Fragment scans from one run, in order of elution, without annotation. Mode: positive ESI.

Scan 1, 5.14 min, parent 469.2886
103.0748 [0.29]; 117.0890 [0.15]; 130.0960 [0.10]; 133.0941 [0.09]; 165.1105 [0.16]; 288.1916 [0.12]; 320.8097 [0.10]; 340.8556 [0.09]; 374.2180 [0.09]; 383.2127 [0.09]; 433.8445 [0.12]; 445.2045 [0.10]; 458.8035 [0.11]; 469.2879 [1.00]

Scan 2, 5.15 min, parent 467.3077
95.0870 [0.75]; 103.0981 [0.62]; 117.0919 [0.71]; 133.0871 [1.00]; 180.1339 [0.64]; 191.0583 [0.69]; 295.1201 [0.60]; 313.8268 [0.63]; 320.9044 [0.66]; 410.8417 [0.70]; 441.4868 [0.79]; 444.2450 [0.64]; 452.7962 [0.68]; 465.7516 [0.69]

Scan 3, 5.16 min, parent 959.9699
288.8924 [0.15]; 372.8435 [0.16]; 428.2285 [0.12]; 447.9288 [0.13]; 449.9267 [0.15]; 540.1104 [0.12]; 579.3321 [0.11]; 668.6960 [0.17]; 811.0676 [0.19]; 927.4960 [0.11]; 930.7916 [0.16]; 950.0172 [0.17]; 957.9583 [0.11]; 959.9727 [1.00]

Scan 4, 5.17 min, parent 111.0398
79.0185 [0.37]; 87.0051 [1.00]; 88.0247 [0.58]; 92.0257 [0.10]; 99.0137 [0.41]; 99.9719 [0.09]; 108.9588 [0.24]

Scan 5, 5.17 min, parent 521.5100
103.0768 [0.63]; 117.0868 [0.35]; 133.0877 [1.00]; 147.1051 [0.40]; 177.1086 [0.49]; 221.1382 [0.29]; 437.1955 [0.28]; 454.9450 [0.31]; 498.4898 [0.45]; 499.8929 [0.33]; 504.3805 [0.27]; 507.5078 [0.64]; 507.9993 [0.46]; 516.5052 [0.46]

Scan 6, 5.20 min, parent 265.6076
98.9754 [0.53]; 135.0790 [0.50]; 178.0558 [0.42]; 201.0498 [0.22]; 205.0241 [0.21]; 210.2662 [0.34]; 231.1720 [0.30]; 236.0922 [0.76]; 237.0872 [0.38]; 245.0954 [1.00]; 248.0817 [0.21]; 254.0752 [0.24]; 254.1000 [0.57]; 255.1063 [0.18]

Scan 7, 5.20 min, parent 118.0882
118.0361 [0.18]; 118.0851 [1.00]

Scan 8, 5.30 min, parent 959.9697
159.1215 [0.06]; 228.0820 [0.05]; 241.1051 [0.05]; 355.2121 [0.05]; 388.3520 [0.05]; 400.3620 [0.05]; 736.7787 [0.05]; 830.6691 [0.04]; 884.5671 [0.04]; 913.0083 [0.04]; 920.5707 [0.05]; 921.9701 [0.04]; 957.9893 [0.11]; 959.9670 [1.00]

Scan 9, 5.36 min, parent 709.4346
103.0743 [0.03]; 132.1142 [0.02]; 147.1083 [0.02]; 167.0709 [0.02]; 177.1166 [0.02]; 195.1113 [0.02]; 201.0175 [0.02]; 211.1281 [0.02]; 405.0169 [0.02]; 439.2472 [0.02]; 513.7566 [0.02]; 537.2881 [0.04]; 565.2749 [0.02]; 709.4331 [1.00]

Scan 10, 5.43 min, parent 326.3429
142.0099 [0.05]; 164.9231 [0.07]; 167.0783 [0.06]; 201.1225 [0.05]; 213.0133 [0.04]; 221.9515 [0.06]; 267.2921 [0.06]; 274.8921 [0.06]; 285.0883 [0.03]; 293.1058 [0.05]; 308.8736 [0.02]; 311.1588 [0.04]; 323.8944 [0.07]; 326.3428 [1.00]

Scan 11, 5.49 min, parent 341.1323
154.9306 [0.27]; 172.9406 [0.50]; 190.9530 [0.35]; 208.9639 [0.13]; 208.9982 [0.13]; 210.9656 [0.18]; 262.1744 [0.13]; 284.8699 [0.16]; 289.1377 [0.15]; 305.1123 [0.18]; 331.8985 [0.15]; 339.0753 [0.15]; 339.3151 [0.12]; 341.1296 [1.00]

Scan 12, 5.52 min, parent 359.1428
107.0823 [0.12]; 136.9229 [0.45]; 154.9306 [0.46]; 172.9502 [0.22]; 240.9227 [0.20]; 271.1613 [0.16]; 273.1732 [0.09]; 278.0878 [0.09]; 330.8880 [0.10]; 336.9372 [0.17]; 341.1298 [1.00]; 342.1270 [0.24]; 343.8806 [0.09]; 357.2845 [0.12]

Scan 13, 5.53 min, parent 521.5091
87.0793 [0.63]; 89.0597 [0.40]; 115.0739 [0.31]; 117.0914 [0.65]; 131.1053 [0.28]; 147.1027 [1.00]; 164.1370 [0.28]; 175.9858 [0.27]; 177.1145 [0.39]; 191.1305 [0.68]; 257.1440 [0.38]; 498.4962 [0.28]; 507.4973 [0.69]; 519.3469 [0.29]

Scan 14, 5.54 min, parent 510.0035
89.0619 [0.24]; 103.0761 [0.51]; 133.0858 [0.53]; 147.1027 [0.20]; 177.1102 [0.26]; 191.1277 [0.68]; 238.1438 [0.29]; 442.4809 [0.20]; 467.1383 [0.26]; 480.4840 [0.30]; 498.4948 [0.65]; 498.9957 [0.36]; 507.4941 [1.00]; 507.9984 [0.23]

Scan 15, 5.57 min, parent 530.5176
103.0782 [0.32]; 117.0907 [0.30]; 133.0883 [0.25]; 161.1177 [0.16]; 191.1294 [0.20]; 249.1074 [0.18]; 320.9260 [0.15]; 400.0103 [0.15]; 483.2795 [0.29]; 500.0025 [0.15]; 527.3270 [0.82]; 527.8263 [1.00]; 528.3350 [0.44]; 528.9662 [0.18]

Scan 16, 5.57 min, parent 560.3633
89.0573 [0.66]; 103.0818 [0.86]; 117.0893 [1.00]; 133.0848 [0.81]; 147.1186 [0.65]; 148.1046 [0.53]; 161.1183 [0.49]; 175.1335 [0.48]; 361.2318 [0.67]; 367.1642 [0.52]; 457.8979 [0.46]; 489.2323 [0.45]; 557.3055 [0.49]; 558.3252 [0.55]

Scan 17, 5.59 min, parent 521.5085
89.0633 [0.21]; 103.0779 [0.14]; 117.0915 [0.27]; 133.0855 [0.31]; 143.1080 [0.19]; 147.1051 [0.25]; 177.1124 [0.23]; 184.0729 [0.19]; 235.1511 [0.16]; 498.4960 [0.20]; 507.4984 [1.00]; 507.9972 [0.28]; 512.0585 [0.15]; 519.0094 [0.14]

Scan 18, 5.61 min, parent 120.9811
79.0153 [0.21]; 84.9655 [0.28]; 102.9716 [1.00]; 120.9825 [0.51]

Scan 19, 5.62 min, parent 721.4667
103.0754 [1.00]; 117.0919 [0.67]; 131.1050 [0.19]; 133.0865 [0.36]; 147.1022 [0.29]; 161.1186 [0.55]; 175.1418 [0.21]; 177.1196 [0.39]; 191.1327 [0.22]; 293.0003 [0.19]; 339.2128 [0.21]; 402.7497 [0.21]; 469.5502 [0.19]; 652.3873 [0.18]

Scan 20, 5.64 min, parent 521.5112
117.0921 [0.19]; 147.1112 [0.17]; 161.1156 [0.21]; 173.1182 [0.16]; 177.1087 [0.27]; 364.7925 [0.15]; 451.4880 [0.17]; 480.9843 [0.15]; 498.4925 [0.59]; 504.7814 [0.16]; 507.5004 [1.00]; 507.9977 [0.16]; 511.5140 [0.17]; 519.9654 [0.17]

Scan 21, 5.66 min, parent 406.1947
213.0298 [0.02]; 237.0001 [0.02]; 241.1314 [0.03]; 245.1196 [0.04]; 253.1889 [0.02]; 292.1000 [0.03]; 292.1941 [0.02]; 295.0215 [0.02]; 324.2134 [0.02]; 386.8672 [0.02]; 388.1815 [0.29]; 389.1847 [0.07]; 390.1832 [0.04]; 406.1929 [1.00]

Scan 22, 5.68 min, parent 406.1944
193.9759 [0.03]; 231.9986 [0.03]; 251.1739 [0.05]; 254.2100 [0.03]; 268.2575 [0.06]; 310.1935 [0.03]; 313.2227 [0.03]; 335.8739 [0.03]; 378.0232 [0.04]; 387.1460 [0.03]; 388.1837 [0.33]; 388.9041 [0.03]; 389.1797 [0.05]; 406.1956 [1.00]

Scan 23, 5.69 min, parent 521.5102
87.0500 [0.16]; 95.0103 [0.25]; 103.0767 [0.14]; 104.1082 [0.35]; 184.0741 [0.67]; 185.0717 [0.14]; 386.8424 [0.14]; 412.2706 [0.15]; 498.4931 [0.38]; 499.5027 [0.16]; 507.5006 [1.00]; 508.5266 [0.18]; 510.0127 [0.21]; 516.5208 [0.17]

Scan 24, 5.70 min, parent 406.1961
197.1800 [0.04]; 224.9343 [0.04]; 257.1967 [0.04]; 263.1822 [0.04]; 333.1481 [0.04]; 369.1501 [0.04]; 369.8685 [0.04]; 372.2085 [0.05]; 382.8763 [0.04]; 388.1772 [0.14]; 388.2434 [0.04]; 388.8965 [0.04]; 389.1863 [0.06]; 406.1962 [1.00]

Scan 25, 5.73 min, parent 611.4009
87.0434 [0.28]; 103.0769 [0.99]; 117.0901 [0.65]; 133.0901 [0.81]; 145.1253 [0.33]; 147.1016 [1.00]; 177.1113 [0.41]; 249.1692 [0.34]; 382.3614 [0.35]; 397.2323 [0.38]; 412.3230 [0.31]; 476.1466 [0.36]; 487.2972 [0.36]; 524.7680 [0.30]

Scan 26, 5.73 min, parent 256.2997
140.1489 [0.04]; 154.0882 [0.10]; 208.1489 [0.03]; 214.9576 [0.09]; 226.0227 [0.09]; 232.9542 [0.10]; 237.2181 [0.08]; 256.3015 [1.00]

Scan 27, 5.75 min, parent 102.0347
84.9616 [0.48]; 88.0233 [0.57]; 99.5364 [1.00]; 99.5885 [0.05]

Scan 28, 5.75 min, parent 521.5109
81.0961 [0.23]; 117.0904 [0.33]; 133.0863 [0.48]; 147.1028 [0.30]; 161.1155 [0.36]; 320.9646 [0.25]; 341.2193 [0.24]; 350.3781 [0.20]; 375.8604 [0.20]; 418.8200 [0.21]; 498.4900 [0.98]; 507.4944 [1.00]; 516.5087 [0.34]; 518.9926 [0.21]

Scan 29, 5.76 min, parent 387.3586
176.1189 [0.27]; 256.9039 [0.26]; 268.9466 [0.24]; 296.2930 [0.66]; 296.3165 [0.40]; 297.2973 [0.32]; 326.8555 [0.24]; 332.8598 [0.24]; 334.1855 [0.41]; 359.8713 [0.23]; 370.1778 [0.27]; 385.2945 [0.31]; 385.3695 [0.30]; 387.3548 [1.00]

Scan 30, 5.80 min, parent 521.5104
117.0941 [0.76]; 118.0986 [0.18]; 133.0865 [0.50]; 147.1024 [0.47]; 161.1149 [0.21]; 365.2075 [0.16]; 435.2487 [0.18]; 442.4866 [0.21]; 454.9358 [0.17]; 470.3194 [0.18]; 480.9698 [0.18]; 498.4973 [0.54]; 507.5016 [1.00]; 519.5073 [0.36]

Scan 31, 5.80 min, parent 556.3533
87.0796 [0.12]; 133.0860 [0.25]; 147.0917 [0.10]; 161.1215 [0.15]; 261.9216 [0.11]; 262.9949 [0.10]; 314.2750 [0.11]; 361.2371 [0.11]; 388.1859 [0.11]; 403.2276 [0.14]; 408.8258 [0.10]; 448.6771 [0.10]; 554.3441 [0.14]; 556.3559 [1.00]

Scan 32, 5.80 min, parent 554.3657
87.0793 [0.69]; 103.0738 [0.92]; 117.0918 [1.00]; 133.0840 [0.94]; 147.0969 [0.66]; 163.0983 [0.55]; 175.1332 [0.66]; 201.1300 [0.55]; 245.9091 [0.58]; 328.3765 [0.72]; 334.8207 [0.59]; 507.9424 [0.59]; 525.8171 [0.69]; 543.4227 [0.67]

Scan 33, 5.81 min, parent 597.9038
89.0626 [0.26]; 127.1123 [0.29]; 147.1001 [0.26]; 175.0895 [0.24]; 177.1114 [0.27]; 191.1339 [0.45]; 227.1986 [0.28]; 281.1913 [0.36]; 385.1672 [0.29]; 454.8419 [0.33]; 464.7539 [0.33]; 595.2825 [1.00]; 595.3344 [0.26]; 596.2866 [0.26]

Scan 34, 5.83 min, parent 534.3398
117.0923 [0.21]; 172.1052 [0.15]; 173.1307 [0.11]; 255.1611 [0.11]; 377.1631 [0.11]; 421.3310 [0.12]; 437.8460 [0.13]; 440.0617 [0.18]; 449.6681 [0.10]; 474.2916 [0.11]; 516.2196 [0.11]; 531.9854 [0.12]; 532.3738 [0.23]; 534.3435 [1.00]

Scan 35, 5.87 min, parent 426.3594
245.2087 [0.05]; 251.0175 [0.04]; 284.1417 [0.04]; 307.2665 [0.39]; 308.2666 [0.04]; 321.3793 [0.04]; 356.8247 [0.05]; 397.9942 [0.04]; 405.1597 [0.07]; 406.1673 [0.06]; 407.1599 [0.04]; 423.1688 [0.11]; 424.1779 [0.10]; 426.3625 [1.00]

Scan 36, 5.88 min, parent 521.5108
89.0599 [0.22]; 118.0922 [0.21]; 177.1108 [0.43]; 215.9704 [0.22]; 275.9662 [0.20]; 293.1909 [0.19]; 402.6911 [0.23]; 498.4944 [1.00]; 507.4979 [0.68]; 508.0018 [0.23]; 509.9957 [0.22]; 513.1354 [0.24]; 517.5502 [0.19]; 519.3679 [0.26]

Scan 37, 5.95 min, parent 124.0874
124.0861 [1.00]; 124.1137 [0.20]

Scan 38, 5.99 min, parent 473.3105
132.0748 [0.08]; 133.0852 [0.09]; 147.1012 [0.09]; 245.0781 [0.13]; 254.0236 [0.10]; 260.9959 [0.07]; 300.8728 [0.08]; 322.9888 [0.09]; 337.1189 [0.07]; 351.1234 [0.09]; 411.8526 [0.08]; 430.8438 [0.07]; 453.1992 [0.08]; 473.3107 [1.00]

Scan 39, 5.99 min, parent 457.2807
192.1282 [0.08]; 227.0923 [0.08]; 292.9012 [0.09]; 309.3644 [0.09]; 322.2048 [0.12]; 369.0218 [0.08]; 388.2523 [0.08]; 399.4707 [0.10]; 411.1030 [0.12]; 417.8233 [0.08]; 429.8414 [0.12]; 440.8422 [0.13]; 447.0365 [0.11]; 457.2811 [1.00]

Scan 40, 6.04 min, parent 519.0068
177.1081 [0.35]; 320.3842 [0.21]; 338.9970 [0.24]; 451.4883 [0.31]; 498.4989 [0.61]; 498.9946 [0.27]; 501.7533 [0.23]; 507.4506 [0.25]; 507.4905 [1.00]; 508.0691 [0.22]; 513.3212 [0.21]; 516.6212 [0.20]; 517.3376 [0.54]; 519.0109 [0.21]

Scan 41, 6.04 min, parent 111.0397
74.9316 [0.66]; 90.0041 [0.08]; 92.9379 [1.00]; 97.0282 [0.68]; 99.0132 [0.63]; 111.0418 [0.36]

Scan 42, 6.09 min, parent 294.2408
99.0807 [0.18]; 158.9682 [0.13]; 217.1921 [0.11]; 252.9124 [0.16]; 255.2308 [0.13]; 259.1501 [0.22]; 269.2670 [0.11]; 269.8954 [0.05]; 271.0670 [0.05]; 275.1636 [0.14]; 276.9253 [0.10]; 277.0172 [0.08]; 277.2112 [0.18]; 294.2385 [1.00]

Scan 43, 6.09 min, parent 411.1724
89.0559 [0.20]; 132.0932 [0.21]; 225.1517 [0.18]; 243.1620 [0.32]; 252.0833 [0.17]; 259.1604 [0.22]; 261.1765 [0.23]; 270.1844 [0.18]; 287.1879 [0.14]; 331.2150 [0.22]; 393.1552 [0.20]; 393.4054 [0.22]; 401.2170 [0.16]; 411.1669 [1.00]

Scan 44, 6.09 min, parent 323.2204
99.1146 [0.10]; 155.1437 [0.12]; 157.9269 [0.18]; 164.9648 [0.11]; 263.0468 [0.08]; 273.1523 [0.10]; 276.9315 [0.15]; 318.9079 [0.07]; 321.2363 [0.10]; 323.2205 [1.00]

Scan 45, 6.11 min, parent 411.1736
169.0868 [0.09]; 221.1265 [0.09]; 223.1378 [0.09]; 225.1549 [0.12]; 243.1648 [0.35]; 261.1719 [0.14]; 313.2065 [0.20]; 331.2251 [0.35]; 393.1680 [0.15]; 394.1881 [0.09]; 395.1907 [0.09]; 395.7736 [0.12]; 399.8777 [0.09]; 411.1739 [1.00]

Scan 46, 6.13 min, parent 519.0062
103.0814 [0.43]; 133.0889 [0.48]; 177.1163 [0.30]; 267.1837 [0.30]; 401.0938 [0.24]; 442.9977 [0.29]; 454.9225 [0.25]; 477.4863 [0.29]; 498.4934 [1.00]; 507.0712 [0.32]; 507.4997 [0.64]; 510.0045 [0.26]; 516.4072 [0.39]; 517.4111 [0.29]

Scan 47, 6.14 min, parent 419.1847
101.0606 [0.75]; 117.0927 [0.73]; 121.0997 [0.59]; 170.9801 [0.80]; 233.1811 [0.76]; 245.2323 [0.62]; 317.1734 [0.66]; 338.2312 [0.60]; 362.3617 [0.72]; 366.1501 [0.65]; 382.8616 [0.75]; 393.0294 [0.89]; 394.0085 [0.98]; 417.2495 [1.00]

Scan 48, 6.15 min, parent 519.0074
144.0774 [0.19]; 194.1267 [0.18]; 278.1425 [0.20]; 432.5050 [0.22]; 451.4843 [0.19]; 453.9526 [0.20]; 498.4932 [0.41]; 498.9849 [0.25]; 507.5005 [1.00]; 508.0171 [0.24]; 508.8352 [0.18]; 510.0132 [0.22]; 516.3521 [0.35]; 517.3257 [0.27]

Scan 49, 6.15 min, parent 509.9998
89.0599 [0.49]; 101.0595 [0.62]; 102.0611 [0.42]; 178.1065 [0.43]; 221.0905 [0.42]; 235.8070 [0.34]; 277.1021 [0.36]; 319.9279 [0.53]; 395.4848 [0.37]; 498.4922 [1.00]; 504.7715 [0.36]; 507.5013 [0.71]; 508.0046 [0.81]; 508.4985 [0.42]

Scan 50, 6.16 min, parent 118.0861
100.0202 [0.22]; 118.0853 [1.00]

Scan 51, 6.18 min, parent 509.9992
89.0617 [0.63]; 103.0981 [0.65]; 133.0819 [0.68]; 152.9602 [0.97]; 238.1585 [0.72]; 319.1980 [0.64]; 354.2002 [0.70]; 356.2047 [0.77]; 447.0501 [0.83]; 451.4887 [0.87]; 498.4915 [0.75]; 499.0025 [1.00]; 506.8021 [0.64]; 508.0418 [0.82]

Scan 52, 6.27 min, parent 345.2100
91.0546 [0.24]; 105.0684 [0.18]; 163.0741 [0.11]; 165.0388 [0.12]; 215.1745 [0.12]; 229.1455 [0.15]; 258.1530 [0.13]; 281.2665 [0.10]; 284.1855 [0.12]; 322.8876 [0.18]; 327.2021 [0.33]; 327.2846 [0.07]; 343.1719 [0.10]; 345.2089 [1.00]

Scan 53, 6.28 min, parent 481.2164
226.1681 [0.06]; 242.1542 [0.04]; 243.1641 [0.07]; 252.0884 [0.04]; 255.1616 [0.04]; 261.1876 [0.05]; 283.2779 [0.09]; 287.1943 [0.07]; 353.0396 [0.05]; 375.2397 [0.08]; 401.2598 [0.10]; 419.2633 [0.17]; 420.2772 [0.04]; 481.2148 [1.00]

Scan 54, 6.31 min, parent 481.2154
89.0587 [0.07]; 177.1130 [0.11]; 223.1384 [0.12]; 227.2143 [0.07]; 228.2022 [0.06]; 243.1666 [0.12]; 331.2126 [0.07]; 357.2289 [0.06]; 406.9633 [0.06]; 419.2638 [0.08]; 420.2696 [0.07]; 436.2294 [0.06]; 469.7869 [0.07]; 481.2145 [1.00]

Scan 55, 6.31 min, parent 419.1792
93.0744 [0.27]; 222.9806 [0.24]; 227.1963 [0.61]; 259.1087 [0.25]; 339.8866 [0.40]; 347.8224 [0.32]; 383.1583 [0.51]; 391.3617 [0.22]; 399.3569 [0.21]; 399.8029 [0.23]; 401.1726 [0.27]; 402.1666 [0.44]; 417.2702 [0.37]; 419.1737 [1.00]

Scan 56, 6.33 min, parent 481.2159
133.0835 [0.12]; 197.2220 [0.11]; 213.1087 [0.18]; 225.1519 [0.13]; 241.1591 [0.11]; 243.1635 [0.15]; 288.1931 [0.10]; 352.3586 [0.11]; 385.9931 [0.16]; 401.2501 [0.11]; 419.2678 [0.10]; 420.2788 [0.10]; 472.9790 [0.10]; 481.2165 [1.00]

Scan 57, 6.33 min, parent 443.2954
89.0577 [0.07]; 177.1274 [0.06]; 205.1185 [0.06]; 257.2451 [0.07]; 283.2629 [0.09]; 303.2344 [0.06]; 344.8247 [0.07]; 363.3130 [0.22]; 375.8717 [0.07]; 401.1627 [0.08]; 419.1725 [0.07]; 436.1466 [0.08]; 437.1848 [0.19]; 443.3018 [1.00]

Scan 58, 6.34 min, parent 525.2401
152.0598 [0.07]; 189.0441 [0.07]; 227.2025 [0.08]; 247.1154 [0.05]; 251.0836 [0.09]; 292.9000 [0.05]; 313.2095 [0.08]; 331.2076 [0.05]; 428.8546 [0.05]; 445.2847 [0.20]; 509.3571 [0.07]; 513.2680 [0.05]; 520.9090 [0.06]; 525.2391 [1.00]

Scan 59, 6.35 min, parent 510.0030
89.0603 [0.09]; 247.9341 [0.06]; 259.0942 [0.07]; 278.1243 [0.07]; 330.3939 [0.06]; 335.8824 [0.08]; 371.4331 [0.06]; 399.4434 [0.07]; 413.8046 [0.06]; 429.3195 [1.00]; 430.3158 [0.14]; 456.4250 [0.09]; 503.6559 [0.07]; 507.5048 [0.27]

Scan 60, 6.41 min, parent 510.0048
133.0839 [0.59]; 175.1302 [0.36]; 195.1226 [0.42]; 216.8098 [0.54]; 243.1206 [0.44]; 287.1417 [0.33]; 429.3159 [0.83]; 430.3195 [0.40]; 491.2573 [0.39]; 502.2477 [0.37]; 507.3331 [1.00]; 507.4987 [0.39]; 507.5341 [0.53]; 508.3411 [0.70]

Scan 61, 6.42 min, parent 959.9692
177.1151 [0.07]; 490.4875 [0.08]; 510.7784 [0.09]; 564.1994 [0.09]; 601.9547 [0.13]; 636.3425 [0.07]; 690.2824 [0.10]; 701.5364 [0.10]; 803.0461 [0.07]; 830.6426 [0.08]; 865.4809 [0.07]; 936.0545 [0.08]; 957.9859 [0.14]; 959.9720 [1.00]

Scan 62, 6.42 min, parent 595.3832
107.0693 [0.03]; 121.0412 [0.03]; 133.0910 [0.03]; 135.0898 [0.02]; 269.2479 [0.05]; 422.2381 [0.03]; 445.7285 [0.03]; 503.3277 [0.03]; 512.4136 [0.03]; 517.2698 [0.03]; 517.3742 [0.21]; 518.3765 [0.03]; 580.9436 [0.02]; 595.3810 [1.00]

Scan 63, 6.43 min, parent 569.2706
136.0141 [0.11]; 161.1284 [0.09]; 227.1071 [0.07]; 233.0772 [0.13]; 251.0783 [0.12]; 283.1799 [0.11]; 294.2362 [0.08]; 401.2438 [0.08]; 445.2761 [0.07]; 489.2948 [0.11]; 489.3254 [0.12]; 490.3162 [0.07]; 554.1502 [0.07]; 569.2650 [1.00]

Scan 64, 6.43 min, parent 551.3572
123.0825 [0.03]; 199.0962 [0.02]; 292.9012 [0.02]; 367.1930 [0.02]; 375.0524 [0.03]; 382.8646 [0.02]; 397.1839 [0.02]; 451.3649 [0.03]; 465.2640 [0.03]; 473.3444 [0.12]; 519.5132 [0.03]; 527.0137 [0.05]; 548.3400 [0.03]; 551.3558 [1.00]

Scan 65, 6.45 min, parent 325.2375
153.1341 [0.24]; 186.9884 [0.16]; 201.9468 [0.29]; 285.2837 [0.12]; 289.1703 [0.11]; 303.1074 [0.18]; 321.1963 [0.13]; 325.2421 [1.00]

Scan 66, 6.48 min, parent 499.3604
170.9669 [0.13]; 199.1269 [0.13]; 217.1187 [0.17]; 338.2344 [0.13]; 364.3954 [0.13]; 398.2155 [0.17]; 406.2413 [0.13]; 406.7559 [0.15]; 407.2602 [0.14]; 421.2272 [0.12]; 469.9066 [0.17]; 497.3134 [0.19]; 497.8281 [0.13]; 499.3599 [1.00]

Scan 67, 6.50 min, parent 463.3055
89.0567 [0.11]; 133.0884 [0.20]; 233.0679 [0.10]; 246.1357 [0.12]; 329.8851 [0.11]; 365.8810 [0.11]; 375.1971 [0.10]; 435.7816 [0.12]; 435.8231 [0.11]; 439.2721 [0.10]; 443.2815 [0.10]; 454.8258 [0.10]; 457.3087 [0.11]; 463.3043 [1.00]

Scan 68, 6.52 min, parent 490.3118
97.1003 [0.09]; 127.0792 [0.08]; 178.1280 [0.08]; 213.1652 [0.08]; 225.2227 [0.07]; 253.1453 [0.08]; 434.7624 [0.07]; 487.3130 [0.10]; 487.3503 [0.11]; 487.8007 [0.08]; 487.8437 [0.07]; 488.2948 [0.12]; 488.7948 [0.11]; 490.3132 [1.00]

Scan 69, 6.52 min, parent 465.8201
126.0983 [0.40]; 133.0852 [1.00]; 169.1980 [0.55]; 212.9253 [0.40]; 213.2198 [0.45]; 254.1408 [0.41]; 280.1827 [0.46]; 333.1878 [0.88]; 345.2272 [0.40]; 449.1840 [0.51]; 451.2355 [0.41]; 457.3072 [1.00]; 463.3124 [0.51]; 464.3103 [0.85]

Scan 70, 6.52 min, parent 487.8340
89.0604 [1.00]; 133.0873 [0.60]; 192.1665 [0.43]; 220.9307 [0.43]; 233.0704 [0.42]; 289.1543 [0.47]; 312.9125 [0.46]; 392.7549 [0.45]; 420.2173 [0.60]; 425.2019 [0.39]; 463.3214 [0.43]; 466.1136 [0.47]; 485.3380 [0.77]; 486.2106 [0.52]

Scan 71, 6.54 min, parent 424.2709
133.0858 [0.15]; 219.1068 [0.06]; 239.1478 [0.07]; 242.9059 [0.06]; 277.0855 [0.06]; 283.1928 [0.06]; 321.1301 [0.08]; 329.1923 [0.07]; 331.2270 [0.07]; 404.1773 [0.06]; 407.1721 [0.08]; 408.3487 [0.06]; 422.2883 [0.06]; 424.2708 [1.00]

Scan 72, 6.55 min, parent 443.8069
89.0603 [0.31]; 103.0449 [0.26]; 161.0689 [0.28]; 197.0479 [0.27]; 199.0951 [0.27]; 252.8837 [0.40]; 289.9994 [0.27]; 309.2800 [1.00]; 333.2436 [0.26]; 362.6938 [0.48]; 387.8452 [0.28]; 405.0197 [0.31]; 435.2933 [0.63]; 436.8706 [0.30]

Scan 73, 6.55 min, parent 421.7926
89.0633 [0.65]; 111.1143 [0.64]; 166.0877 [0.51]; 189.0421 [0.50]; 217.1223 [0.76]; 311.2525 [0.47]; 321.1166 [0.49]; 326.7141 [0.49]; 330.8320 [0.57]; 333.8525 [0.76]; 376.1871 [0.52]; 377.1466 [0.46]; 392.8825 [0.49]; 413.2808 [1.00]

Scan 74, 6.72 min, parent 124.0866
123.0113 [0.15]; 123.0909 [0.27]; 124.0378 [0.14]; 124.0877 [1.00]

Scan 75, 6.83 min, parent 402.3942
118.0014 [0.06]; 125.0959 [0.07]; 129.0559 [0.10]; 150.1227 [0.10]; 265.8709 [0.08]; 268.2597 [0.10]; 302.1575 [0.07]; 311.3004 [0.31]; 312.2995 [0.13]; 340.3590 [0.38]; 363.8553 [0.09]; 385.2072 [0.09]; 400.3688 [0.13]; 402.3960 [1.00]

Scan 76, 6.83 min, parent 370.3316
88.0748 [0.20]; 213.9789 [0.24]; 305.0959 [0.09]; 309.2933 [0.24]; 311.2968 [0.15]; 352.3188 [0.15]; 368.2144 [0.21]; 370.3268 [1.00]

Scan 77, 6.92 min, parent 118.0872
100.0220 [0.27]; 118.0852 [1.00]

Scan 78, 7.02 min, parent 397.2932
137.1385 [0.81]; 274.8893 [0.83]; 342.8781 [0.89]; 355.1065 [0.94]; 378.3289 [0.64]; 397.2898 [1.00]

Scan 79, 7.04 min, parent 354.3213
95.0898 [0.25]; 109.1026 [0.31]; 135.1189 [0.28]; 237.1213 [0.33]; 245.2275 [1.00]; 257.1093 [0.28]; 263.2422 [0.61]; 280.9569 [0.45]; 314.2967 [0.36]; 332.2192 [0.31]; 332.3257 [0.29]; 335.2415 [0.28]; 335.2733 [0.25]; 352.2522 [0.32]

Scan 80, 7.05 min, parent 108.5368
88.0211 [0.40]; 90.4937 [0.75]; 91.3990 [0.13]; 91.4735 [0.15]; 97.5156 [0.89]; 99.5123 [1.00]; 99.6177 [0.35]; 101.0097 [0.42]; 106.5184 [0.39]

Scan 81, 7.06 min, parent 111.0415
90.5263 [0.92]; 98.5078 [0.29]; 98.7367 [0.10]; 99.5079 [0.04]; 99.6234 [0.05]; 99.6810 [0.09]; 108.5186 [1.00]

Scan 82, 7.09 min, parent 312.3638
155.1810 [0.05]; 229.9643 [0.05]; 235.1289 [0.04]; 242.1264 [0.04]; 297.0353 [0.05]; 312.3634 [1.00]

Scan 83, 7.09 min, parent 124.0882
123.0766 [0.34]; 124.0322 [0.34]; 124.0461 [0.33]; 124.0854 [1.00]

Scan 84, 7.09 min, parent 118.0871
108.0171 [0.09]; 115.9698 [0.15]; 118.0855 [1.00]

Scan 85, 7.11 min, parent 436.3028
120.0897 [0.69]; 196.9857 [0.50]; 257.2563 [0.54]; 307.2061 [0.84]; 325.2084 [0.77]; 331.2269 [0.49]; 333.2016 [0.53]; 366.0121 [0.59]; 397.2833 [0.50]; 400.8564 [0.54]; 416.3466 [1.00]; 417.9984 [0.73]; 419.1786 [0.70]; 424.9004 [0.55]

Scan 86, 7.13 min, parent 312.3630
157.1237 [0.04]; 191.0594 [0.03]; 230.1412 [0.02]; 244.1887 [0.03]; 265.0658 [0.04]; 275.0795 [0.03]; 295.2047 [0.03]; 296.2959 [0.02]; 312.3630 [1.00]

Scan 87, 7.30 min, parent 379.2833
98.0945 [1.00]; 167.1083 [0.52]; 215.0477 [0.50]; 232.0735 [0.50]; 250.0853 [0.59]; 335.1523 [0.57]; 337.2151 [0.50]; 338.1863 [0.54]; 368.8741 [0.70]; 377.2843 [0.78]

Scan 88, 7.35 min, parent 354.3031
116.0899 [0.12]; 220.9324 [0.08]; 231.1290 [0.13]; 240.9375 [0.06]; 247.2434 [0.11]; 265.2501 [0.21]; 303.2732 [0.16]; 313.8745 [0.16]; 331.3042 [0.28]; 332.8156 [0.15]; 337.2078 [0.12]; 339.2811 [0.16]; 352.3637 [0.13]; 354.3072 [1.00]

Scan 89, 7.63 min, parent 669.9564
80.9586 [0.61]; 106.0862 [0.60]; 115.0742 [0.55]; 133.0881 [0.81]; 283.2629 [0.71]; 311.2925 [1.00]; 575.3672 [0.57]; 633.3293 [0.59]; 639.8893 [0.62]; 662.4531 [0.80]; 667.4310 [0.64]; 668.1055 [0.64]; 668.3546 [0.53]; 669.9587 [0.62]

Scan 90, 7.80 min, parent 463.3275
113.1373 [0.97]; 142.1668 [1.00]; 205.9429 [0.57]; 208.2115 [0.68]; 221.1411 [0.66]; 239.1573 [0.77]; 245.1867 [0.58]; 265.1641 [0.85]; 270.2810 [0.63]; 277.1118 [0.92]; 320.8899 [0.87]; 332.3128 [0.65]; 427.3675 [0.94]; 437.2346 [0.87]

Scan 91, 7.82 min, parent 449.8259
163.0943 [0.51]; 207.0986 [0.46]; 209.0285 [0.71]; 217.1136 [0.52]; 235.1537 [0.70]; 311.2979 [0.69]; 333.2024 [0.43]; 381.2933 [1.00]; 404.3926 [0.70]; 409.3841 [0.78]; 427.2787 [0.40]; 430.7819 [0.59]; 433.2346 [0.41]; 448.3022 [0.43]

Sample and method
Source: Homo sapiens
MS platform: maXis
Preparation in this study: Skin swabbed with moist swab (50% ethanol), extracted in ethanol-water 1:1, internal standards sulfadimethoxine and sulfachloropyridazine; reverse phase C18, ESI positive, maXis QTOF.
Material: facial skin swab
Clinical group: healthy
Extract: ethanol-water 1:1
Method: C18 reverse phase, ESI positive, maXis
Title: Shiseido skin samples
MassIVE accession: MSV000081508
